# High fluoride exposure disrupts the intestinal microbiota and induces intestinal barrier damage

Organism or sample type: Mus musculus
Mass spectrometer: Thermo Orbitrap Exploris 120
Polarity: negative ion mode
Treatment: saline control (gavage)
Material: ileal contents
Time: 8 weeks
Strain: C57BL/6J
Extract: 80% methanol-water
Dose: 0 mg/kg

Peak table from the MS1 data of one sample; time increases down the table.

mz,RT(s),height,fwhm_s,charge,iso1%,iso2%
378.0351,57,9.0e5,1,-,-,-
415.9960,57,8.7e5,2,-,-,-
217.1189,57,8.5e5,2,-,-,-
239.0226,57,8.4e5,2,-,-,-
313.0422,57,7.9e5,1,-,-,-
223.0753,57,7.6e5,2,-,-,-
377.0403,57,7.1e5,1,-,-,-
334.0425,57,7.0e5,1,-,-,-
257.0161,57,6.8e5,1,-,-,-
257.0523,57,6.7e5,2,-,-,-
229.0825,57,6.6e5,2,-,-,-
423.0754,57,6.2e5,1,-,-,-
413.1427,57,6.1e5,1,-,-,-
538.0185,57,6.1e5,1,-,-,-
556.9958,57,6.0e5,1,-,-,-
397.1103,57,6.0e5,1,-,-,-
315.0581,57,5.8e5,1,-,-,-
247.0026,57,5.5e5,2,-,-,-
385.1468,57,5.4e5,1,-,-,-
301.9973,57,5.4e5,2,-,-,-
206.0125,57,5.2e5,2,-,-,-
457.0950,57,5.2e5,1,-,-,-
232.0457,57,4.9e5,2,-,-,-
302.1354,57,4.8e5,2,-,-,-
148.0434,57,4.4e6,2,-,-,-
180.0332,57,3.3e6,2,-,-,-
197.9896,57,2.6e6,2,-,-,-
151.0258,57,2.5e6,2,-,-,-
275.0879,57,2.4e6,3,1,12,-
210.0074,57,2.3e6,2,-,-,-
322.0457,57,2.2e6,2,-,-,-
433.0157,57,2.1e6,1,1,13,-
357.0303,57,2.0e6,2,1,11,-
490.0738,57,1.8e6,1,-,-,-
392.1123,57,1.7e6,2,1,16,-
183.0156,57,1.6e6,2,-,-,-
147.0295,57,1.4e6,2,-,-,-
299.0370,57,1.1e6,2,-,-,-
237.0546,57,1.1e6,2,-,-,-
348.0611,57,9.8e5,2,-,-,-
206.0488,57,8.6e5,2,-,-,-
216.0986,57,8.5e5,2,-,-,-
424.1020,57,8.3e5,2,-,-,-
238.0387,57,8.1e5,2,-,-,-
391.1024,57,8.1e5,1,-,-,-
454.1122,57,7.9e5,2,-,-,-
454.0762,57,7.5e5,1,-,-,-
186.0404,57,7.3e5,2,-,-,-
173.0088,57,6.6e5,1,-,-,-
231.0618,57,6.5e5,2,-,-,-
187.0415,57,6.4e5,1,-,-,-
332.1092,57,5.9e5,2,-,-,-
247.0929,57,5.8e5,2,-,-,-
330.1298,57,5.6e5,4,-,-,-
443.1159,57,5.5e5,2,-,-,-
237.0069,57,5.4e5,2,-,-,-
341.0843,57,5.3e5,1,-,-,-
384.1263,57,5.0e5,1,-,-,-
296.0630,58,4.1e6,1,1,9,-
318.0447,58,1.0e6,1,-,-,-
280.9651,58,9.9e5,3,-,-,-
418.1090,58,9.7e5,1,-,-,-
255.0472,58,7.1e5,2,-,-,-
223.0277,58,5.2e5,2,-,-,-
395.0944,58,4.9e5,1,-,-,-
341.0285,58,4.2e6,3,1,10,4
306.0572,58,4.0e6,3,1,13,7
368.0758,58,1.7e6,3,1,14,-
328.0894,58,1.4e6,2,1,15,-
257.0773,58,1.4e6,2,1,18,-
355.0442,58,1.0e6,3,-,-,-
386.0948,58,5.8e5,2,-,-,-
404.1301,58,3.3e6,2,1,17,-
286.9698,58,7.5e5,3,-,-,-
302.0446,58,5.5e5,3,-,-,-
159.0295,58,5.0e5,2,-,-,-
116.0351,58,4.9e5,4,-,-,-
218.0666,59,3.1e6,3,1,8,-
357.0062,59,1.2e6,3,-,-,-
235.9256,59,5.1e5,2,-,-,-
248.0535,59,1.0e6,5,-,-,-
258.1454,59,7.2e5,4,-,-,-
424.1352,60,2.6e6,2,1,20,4
451.0356,60,1.4e6,4,-,-,-
399.0956,60,1.3e6,3,1,26,9
300.0152,60,6.2e5,4,-,-,-
447.1623,60,5.1e5,2,-,-,-
163.0397,60,1.1e6,3,1,12,-
512.0182,60,5.9e5,4,-,-,-
196.0612,60,5.0e5,2,-,-,-
542.2135,60,3.5e6,2,1,29,7
461.0643,60,2.7e6,4,1,23,6
221.0663,60,1.4e6,3,1,10,-
776.1985,60,1.2e6,2,1,54,17
723.2871,60,9.4e5,2,1,47,-
98.9557,60,8.6e5,21,-,-,-
216.0429,60,8.5e5,2,-,-,-
278.0334,60,6.2e5,3,-,-,-
641.1302,60,5.3e5,3,1,46,-
226.0716,60,5.3e5,3,1,17,-
591.1970,60,5.2e5,2,2,76,-
506.0621,60,5.0e5,3,1,28,-
373.1356,61,1.0e6,3,1,13,-
217.0826,61,6.9e5,3,-,-,-
359.1239,61,5.4e5,3,-,-,-
231.1346,61,3.1e6,2,1,13,-
287.0701,61,2.0e6,3,1,15,-
206.0489,61,1.6e6,4,-,-,-
373.9849,61,6.7e5,20,-,-,-
315.9795,61,1.2e6,7,1,8,-
203.1034,61,1.1e6,2,1,13,-
513.0258,61,7.2e5,4,1,22,-
189.0401,62,3.0e6,4,1,7,-
428.0431,62,2.3e6,4,1,16,9
257.0774,62,1.3e6,3,1,11,-
463.1575,62,5.3e5,2,1,23,-
325.9962,62,1.3e6,4,1,17,-
374.1555,62,6.3e5,2,-,-,-
309.1086,63,2.1e6,2,1,18,-
282.0838,63,2.0e6,2,1,10,-
190.9281,63,6.3e5,2,-,-,-
267.0730,63,2.1e6,2,1,9,-
260.0229,63,1.3e6,3,-,-,-
219.0770,63,1.0e6,2,1,11,-
534.2407,63,4.9e5,2,1,32,-
317.0984,63,2.2e6,2,1,14,-
332.1457,63,6.4e5,2,-,-,-
356.1089,63,2.8e6,2,1,20,-
274.1403,63,2.6e6,2,1,14,-
341.0109,63,2.2e6,3,1,10,9
376.1351,63,2.0e6,2,1,15,-
255.9950,63,1.8e6,4,-,-,-
352.0810,63,1.7e6,2,1,14,-
411.0851,63,1.6e6,2,1,18,-
187.1084,63,1.3e6,2,1,9,-
297.0214,63,1.3e6,7,-,-,-
491.1176,63,9.9e5,2,1,27,38
415.1826,63,9.4e5,1,-,-,-
317.0619,63,8.5e5,2,-,-,-
393.0964,63,7.8e5,3,-,-,-
222.0438,63,7.7e5,4,1,21,-
264.0180,63,6.8e5,5,1,19,-
339.0493,63,6.0e5,3,-,-,-
286.0498,63,4.9e5,2,-,-,-
234.0073,63,4.9e5,4,-,-,-
242.0158,63,4.8e5,4,-,-,-
184.0611,64,1.1e6,2,1,11,-
459.2085,64,7.7e5,2,1,20,-
204.0874,64,6.1e5,2,-,-,-
388.1351,64,6.0e5,2,-,-,-
173.0928,64,4.6e6,2,1,8,-
401.1668,64,3.8e6,2,1,18,-
358.1609,64,1.8e6,2,-,-,-
249.0070,64,1.2e6,6,1,12,-
189.0876,64,4.9e5,3,-,-,-
270.1454,64,4.8e5,3,-,-,-
73.0294,64,3.1e6,3,1,5,-
447.1625,64,3.0e6,2,1,19,-
217.1189,64,1.2e6,5,-,-,-
426.0637,64,9.3e5,5,-,-,-
248.0230,64,8.2e5,3,-,-,-
445.1925,64,6.5e5,2,-,-,-
361.0881,64,6.3e5,3,-,-,-
430.1934,64,5.3e5,2,-,-,-
405.1620,64,4.9e5,2,-,-,-
494.1631,65,4.1e6,2,1,22,4
88.9878,65,2.2e6,5,-,-,-
358.1245,65,4.0e6,2,1,16,-
382.0995,65,1.6e6,2,1,17,-
440.1889,65,1.6e6,2,1,20,-
99.0086,65,1.1e6,3,-,-,-
497.1077,65,9.5e5,3,1,20,-
334.0763,65,8.9e5,3,-,-,-
71.0137,65,5.5e5,4,-,-,-
244.1298,65,5.0e5,6,-,-,-
312.0943,65,3.4e6,3,1,11,-
569.1619,65,2.7e6,2,1,22,36
800.2810,65,2.1e6,1,1,42,-
631.1524,65,1.9e6,2,1,28,11
391.1031,65,1.1e6,2,-,-,-
651.2113,65,7.1e5,2,1,30,-
329.0845,65,1.0e6,3,-,-,-
434.1169,65,9.2e5,3,1,25,-
582.1966,65,7.6e5,3,1,33,-
664.2427,65,4.9e5,2,-,-,-
88.0402,66,1.0e6,3,-,-,-
370.1358,66,5.6e5,1,-,-,-
785.2706,66,5.0e5,1,1,33,-
382.1356,66,1.2e6,2,1,16,-
331.1142,66,4.8e5,1,-,-,-
117.0229,66,8.8e5,3,-,-,-
220.0645,66,6.4e5,3,-,-,-
465.1653,66,5.4e5,2,-,-,-
262.1291,67,3.3e6,3,1,14,-
503.1636,67,2.0e6,2,1,22,-
231.0982,67,1.4e6,3,1,10,-
288.1195,67,1.1e6,3,-,-,-
200.0561,67,5.0e5,6,-,-,-
287.0547,67,4.3e6,2,1,8,39
205.0649,67,2.6e6,2,1,8,5
